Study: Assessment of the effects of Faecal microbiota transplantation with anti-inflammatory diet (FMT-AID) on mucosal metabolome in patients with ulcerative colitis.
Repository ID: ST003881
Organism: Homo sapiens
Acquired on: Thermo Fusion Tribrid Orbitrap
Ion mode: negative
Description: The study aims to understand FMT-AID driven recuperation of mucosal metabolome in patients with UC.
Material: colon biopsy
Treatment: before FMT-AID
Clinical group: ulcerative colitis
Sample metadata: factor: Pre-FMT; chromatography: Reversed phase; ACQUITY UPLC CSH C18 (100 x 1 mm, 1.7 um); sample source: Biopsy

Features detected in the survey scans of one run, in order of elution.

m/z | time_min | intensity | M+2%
201.9969 | 2.18 | 8.5e3 | -
327.0101 | 2.18 | 8.5e3 | -
73.0293 | 2.21 | 4.7e4 | -
361.0892 | 2.21 | 4.0e4 | -
91.0128 | 2.21 | 3.2e4 | -
185.0067 | 2.21 | 3.1e4 | -
161.0091 | 2.21 | 2.0e4 | -
212.9807 | 2.21 | 1.9e4 | -
247.0937 | 2.21 | 1.6e4 | -
206.9888 | 2.21 | 1.4e4 | -
277.9368 | 2.21 | 9.9e3 | -
234.9626 | 2.21 | 8.9e3 | -
100.0038 | 2.21 | 8.8e3 | -
124.0073 | 2.21 | 7.2e3 | -
182.9911 | 2.24 | 7.8e4 | -
188.0564 | 2.24 | 6.7e4 | -
71.0137 | 2.24 | 6.4e4 | -
200.9718 | 2.24 | 1.4e4 | -
89.0258 | 2.24 | 1.1e4 | -
231.0148 | 2.24 | 8.4e3 | -
132.0746 | 2.24 | 7.1e3 | -
166.9985 | 2.24 | 6.8e3 | -
406.1048 | 2.24 | 6.2e3 | -
280.0689 | 2.27 | 7.2e4 | -
151.0461 | 2.27 | 1.3e4 | -
150.0183 | 2.27 | 9.4e3 | -
270.9758 | 2.27 | 9.3e3 | -
270.9852 | 2.27 | 9.0e3 | -
395.0959 | 2.30 | 4.1e4 | -
152.0231 | 2.30 | 3.9e4 | -
250.9516 | 2.30 | 3.6e4 | -
302.0509 | 2.30 | 3.2e4 | -
280.9842 | 2.30 | 2.8e4 | -
244.9619 | 2.30 | 2.5e4 | -
249.0031 | 2.30 | 2.5e4 | -
236.0039 | 2.30 | 2.3e4 | -
151.0296 | 2.30 | 2.2e4 | -
303.0596 | 2.30 | 1.8e4 | -
396.1162 | 2.30 | 1.7e4 | -
287.0011 | 2.30 | 1.6e4 | -
108.0202 | 2.30 | 1.6e4 | -
151.0056 | 2.30 | 1.6e4 | -
151.0222 | 2.30 | 1.5e4 | -
151.0289 | 2.30 | 1.4e4 | -
289.0192 | 2.30 | 1.4e4 | -
250.9787 | 2.30 | 1.3e4 | -
325.0420 | 2.30 | 1.2e4 | -
290.9448 | 2.30 | 1.1e4 | -
208.9849 | 2.30 | 1.1e4 | -
267.0373 | 2.30 | 8.4e3 | -
242.1763 | 2.30 | 8.0e3 | -
127.0036 | 2.30 | 6.0e3 | -
204.0336 | 2.33 | 4.2e4 | -
173.5387 | 2.33 | 3.7e4 | -
176.0022 | 2.33 | 9.2e3 | -
126.0559 | 2.33 | 7.9e3 | -
370.9172 | 2.33 | 7.8e3 | -
228.1242 | 2.33 | 7.4e3 | -
273.0731 | 2.36 | 1.1e4 | -
312.9492 | 2.36 | 1.0e4 | -
235.0396 | 2.36 | 7.9e3 | -
231.0201 | 2.36 | 7.9e3 | -
475.0635 | 2.36 | 7.6e3 | -
137.0355 | 2.36 | 6.5e3 | -
199.9813 | 2.39 | 1.2e4 | -
342.9973 | 2.39 | 9.8e3 | -
148.0073 | 2.39 | 8.9e3 | -
260.0454 | 2.39 | 7.6e3 | -
226.0156 | 2.39 | 6.7e3 | -
291.8746 | 2.39 | 6.0e3 | -
329.0853 | 2.41 | 6.6e4 | -
91.0130 | 2.41 | 4.3e4 | -
302.0663 | 2.41 | 4.0e4 | -
144.0301 | 2.41 | 2.0e4 | -
304.0634 | 2.41 | 1.3e4 | -
284.0257 | 2.41 | 1.1e4 | -
266.0897 | 2.41 | 1.0e4 | -
290.0644 | 2.41 | 8.5e3 | -
196.0615 | 2.41 | 7.8e3 | -
229.1446 | 2.41 | 6.8e3 | -
201.9062 | 2.41 | 5.9e3 | -
316.0413 | 2.44 | 4.0e4 | -
191.9463 | 2.44 | 3.0e4 | -
310.0247 | 2.44 | 2.9e4 | -
324.9889 | 2.44 | 1.8e4 | -
197.0317 | 2.44 | 1.8e4 | -
360.1527 | 2.44 | 1.7e4 | -
370.9964 | 2.44 | 1.6e4 | -
378.0121 | 2.44 | 1.3e4 | -
248.9096 | 2.44 | 8.4e3 | -
116.9423 | 2.44 | 7.8e3 | -
130.0872 | 2.47 | 3.5e4 | -
383.1225 | 2.47 | 2.3e4 | -
289.0572 | 2.47 | 1.2e4 | -
300.0256 | 2.47 | 1.2e4 | -
497.1020 | 2.47 | 1.2e4 | -
327.9971 | 2.47 | 1.0e4 | -
293.1437 | 2.47 | 9.5e3 | -
456.0842 | 2.47 | 8.9e3 | -
247.9626 | 2.47 | 8.0e3 | -
75.0158 | 2.47 | 6.2e3 | -
100.0402 | 2.50 | 9.5e3 | -
88.0402 | 2.53 | 5.3e4 | -
260.0090 | 2.53 | 1.5e4 | -
118.9985 | 2.53 | 1.4e4 | -
243.0693 | 2.53 | 1.2e4 | -
89.0334 | 2.53 | 1.2e4 | -
243.0539 | 2.53 | 1.2e4 | -
106.0225 | 2.53 | 7.6e3 | -
75.0015 | 2.53 | 7.2e3 | -
359.0734 | 2.56 | 7.6e4 | -
198.0384 | 2.56 | 4.2e4 | -
373.0204 | 2.56 | 1.5e4 | -
289.1237 | 2.56 | 1.2e4 | -
385.9692 | 2.56 | 9.4e3 | -
306.0475 | 2.56 | 8.8e3 | -
100.9459 | 2.56 | 7.5e3 | -
319.0785 | 2.59 | 8.4e4 | -
379.0373 | 2.59 | 7.4e4 | -
554.1236 | 2.59 | 2.7e4 | -
200.0565 | 2.59 | 2.0e4 | -
290.0652 | 2.59 | 2.0e4 | -
244.0596 | 2.59 | 2.0e4 | -
437.9674 | 2.59 | 2.0e4 | -
342.9875 | 2.59 | 1.9e4 | -
278.0182 | 2.59 | 1.6e4 | -
307.0554 | 2.59 | 1.5e4 | -
333.0578 | 2.59 | 1.5e4 | -
399.0794 | 2.59 | 1.1e4 | -
406.1046 | 2.59 | 1.1e4 | -
392.0771 | 2.59 | 9.9e3 | -
221.0304 | 2.59 | 9.6e3 | -
377.9561 | 2.59 | 8.1e3 | -
349.0891 | 2.59 | 8.1e3 | -
72.2667 | 2.59 | 7.9e3 | -
326.9813 | 2.59 | 5.6e3 | -
341.0300 | 2.62 | 7.8e4 | -
511.1433 | 2.62 | 5.5e4 | -
331.0785 | 2.62 | 2.9e4 | -
289.0585 | 2.62 | 2.5e4 | -
455.9723 | 2.62 | 2.4e4 | -
110.0246 | 2.62 | 2.2e4 | -
473.0741 | 2.62 | 2.2e4 | -
289.0145 | 2.62 | 1.8e4 | -
276.0177 | 2.62 | 1.6e4 | -
388.1001 | 2.62 | 1.4e4 | -
526.1540 | 2.62 | 1.2e4 | -
409.0268 | 2.62 | 1.1e4 | -
325.0443 | 2.62 | 1.0e4 | -
375.0139 | 2.62 | 8.9e3 | -
259.9340 | 2.62 | 8.6e3 | -
317.0627 | 2.62 | 8.4e3 | -
289.0803 | 2.62 | 7.9e3 | -
280.0137 | 2.62 | 7.8e3 | -
234.9774 | 2.62 | 7.5e3 | -
327.0101 | 2.62 | 7.0e3 | -
275.0101 | 2.65 | 4.3e4 | -
321.0154 | 2.65 | 3.3e4 | -
318.9998 | 2.65 | 1.3e4 | -
361.9984 | 2.65 | 9.1e3 | -
327.0238 | 2.65 | 7.0e3 | -
139.0148 | 2.65 | 5.6e3 | -
164.9570 | 2.68 | 7.0e4 | -
112.9990 | 2.68 | 2.2e4 | -
389.0028 | 2.68 | 1.4e4 | -
219.0775 | 2.68 | 1.2e4 | -
208.9170 | 2.68 | 6.1e3 | -
161.8939 | 2.71 | 8.4e3 | -
91.0125 | 2.74 | 3.3e4 | -
159.8938 | 2.74 | 1.6e4 | -
158.8930 | 2.74 | 8.2e3 | -
198.9364 | 2.77 | 6.2e4 | -
237.0915 | 2.77 | 2.8e4 | -
102.9331 | 2.77 | 8.0e3 | -
198.0408 | 2.77 | 7.6e3 | -
342.1196 | 2.80 | 1.5e4 | -
89.0335 | 2.80 | 1.1e4 | -
112.0232 | 2.80 | 8.5e3 | -
90.9947 | 2.83 | 2.6e4 | -
309.8797 | 2.83 | 8.1e3 | -
214.0486 | 2.83 | 6.1e3 | -
91.0130 | 2.86 | 3.8e4 | -
98.9557 | 2.86 | 2.8e4 | -
267.1225 | 2.86 | 1.6e4 | -
418.0596 | 2.86 | 1.1e4 | -
380.0519 | 2.86 | 1.1e4 | -
102.9332 | 2.86 | 9.0e3 | -
116.9422 | 2.86 | 6.8e3 | -
252.9035 | 2.86 | 6.3e3 | -
174.0230 | 2.86 | 5.9e3 | -
90.9081 | 2.86 | 5.2e3 | -
166.0145 | 2.89 | 3.7e4 | -
129.9362 | 2.89 | 2.5e4 | -
203.9364 | 2.89 | 9.7e3 | -
168.0301 | 2.89 | 7.2e3 | -
529.9662 | 2.89 | 7.0e3 | -
169.0506 | 2.89 | 6.4e3 | -
403.0485 | 2.92 | 7.4e4 | -
350.0720 | 2.92 | 7.0e4 | -
328.0901 | 2.92 | 5.3e4 | -
